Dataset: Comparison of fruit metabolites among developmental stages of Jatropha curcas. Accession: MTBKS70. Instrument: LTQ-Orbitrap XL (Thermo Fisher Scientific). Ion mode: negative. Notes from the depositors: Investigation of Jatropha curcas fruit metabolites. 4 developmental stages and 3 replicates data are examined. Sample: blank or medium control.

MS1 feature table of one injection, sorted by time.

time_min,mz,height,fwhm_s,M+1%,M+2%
5.90,1198.647,2.9e4,19,-,-
5.93,221.842,4.7e4,7,-,-
5.93,160.842,4.4e4,9,-,-
5.93,198.019,2.8e4,30,-,-
5.96,577.247,4.7e4,42,-,-
5.96,323.125,4.2e4,28,-,-
5.96,878.332,3.9e4,25,-,-
5.96,446.085,2.5e4,12,-,-
5.99,577.267,5.5e4,19,-,-
5.99,577.303,4.2e4,14,-,-
5.99,1197.644,4.0e4,57,-,-
6.02,1181.435,5.5e4,18,-,-
6.02,716.223,4.0e4,16,-,-
6.02,792.080,2.7e4,18,-,-
6.02,217.029,2.5e4,12,-,-
6.05,288.946,5.0e4,14,-,-
6.05,577.326,4.4e4,16,-,-
6.05,199.081,4.1e4,25,-,-
6.05,599.351,2.9e4,12,-,-
6.05,124.980,2.4e4,11,-,-
6.08,242.051,6.0e4,14,-,-
6.08,348.092,5.8e4,37,-,-
6.08,720.195,3.9e4,9,-,-
6.08,577.232,3.2e4,14,-,-
6.11,304.100,4.3e4,60,-,-
6.11,577.059,3.7e4,12,-,-
6.14,577.208,4.7e4,23,-,-
6.14,146.938,3.2e4,18,-,-
6.14,199.002,2.8e4,12,-,-
6.20,350.104,4.8e4,19,-,-
6.20,577.222,4.8e4,28,-,-
6.20,198.020,3.4e4,23,-,-
6.23,380.127,3.2e4,21,-,-
6.23,207.056,2.7e4,12,-,-
6.26,892.314,5.5e4,28,-,-
6.26,252.996,2.7e4,18,-,-
6.26,147.030,2.2e4,16,-,-
6.29,577.190,6.0e4,19,-,-
6.29,349.098,5.4e4,30,-,-
6.32,577.174,5.6e4,14,-,-
6.35,206.972,5.0e4,48,-,-
6.35,792.075,3.5e4,67,-,-
6.35,796.337,2.8e4,12,-,-
6.41,220.965,6.1e4,32,-,-
6.41,288.946,5.0e4,42,-,-
6.41,1283.852,2.9e4,11,-,-
6.44,577.097,4.1e4,19,-,-
6.44,917.333,2.2e4,11,-,-
6.46,577.159,5.7e4,30,-,-
6.46,348.109,4.8e4,39,-,-
6.46,1100.678,3.6e4,37,-,-
6.49,220.966,4.4e4,90,-,-
6.49,867.291,3.7e4,16,-,-
6.52,185.001,5.4e4,122,-,-
6.52,223.045,4.3e4,64,-,-
6.52,577.397,4.1e4,7,-,-
6.55,1162.673,5.3e4,105,-,-
6.55,147.030,4.0e4,14,-,-
6.58,222.964,3.6e4,53,-,-
6.58,119.035,3.2e4,25,-,-
6.58,1137.653,2.8e4,9,-,-
6.61,380.128,3.9e4,27,-,-
6.61,412.100,3.8e4,23,-,-
6.61,417.092,3.3e4,39,-,-
6.61,327.879,3.1e4,11,-,-
6.64,321.173,3.8e4,16,-,-
6.67,577.218,3.1e4,18,-,-
6.70,208.054,4.6e4,41,-,-
6.70,348.110,4.1e4,27,-,-
6.76,577.132,5.7e4,18,-,-
6.76,577.310,4.0e4,25,-,-
6.76,188.676,2.2e4,27,-,-
6.79,252.996,3.2e4,23,-,-
6.82,188.683,3.1e4,50,-,-
6.82,327.874,3.0e4,12,-,-
6.82,207.056,2.6e4,42,-,-
6.85,592.048,5.2e4,21,-,-
6.85,350.104,3.8e4,28,-,-
6.88,577.232,4.7e4,18,-,-
6.88,878.331,4.2e4,92,-,-
6.88,220.967,3.3e4,14,-,-
6.88,867.292,2.5e4,9,-,-
6.91,1100.679,4.6e4,21,-,-
6.91,401.021,3.2e4,19,-,-
6.91,188.682,3.2e4,133,-,-
6.91,198.019,3.1e4,28,-,-
6.94,892.313,5.2e4,12,-,-
6.94,323.125,4.9e4,106,-,-
6.94,1181.433,4.3e4,7,-,-
6.94,124.980,2.7e4,11,-,-
6.97,577.260,6.2e4,14,-,-
6.97,199.080,4.3e4,37,-,-
6.97,577.195,2.8e4,12,-,-
7.00,964.503,5.2e4,87,-,-
7.03,577.372,3.8e4,21,-,-
7.03,438.096,2.6e4,12,-,-
7.05,115.003,5.8e4,12,-,-
7.05,281.949,4.9e4,11,-,-
7.08,348.090,5.1e4,9,-,-
7.08,113.024,4.3e4,62,-,-
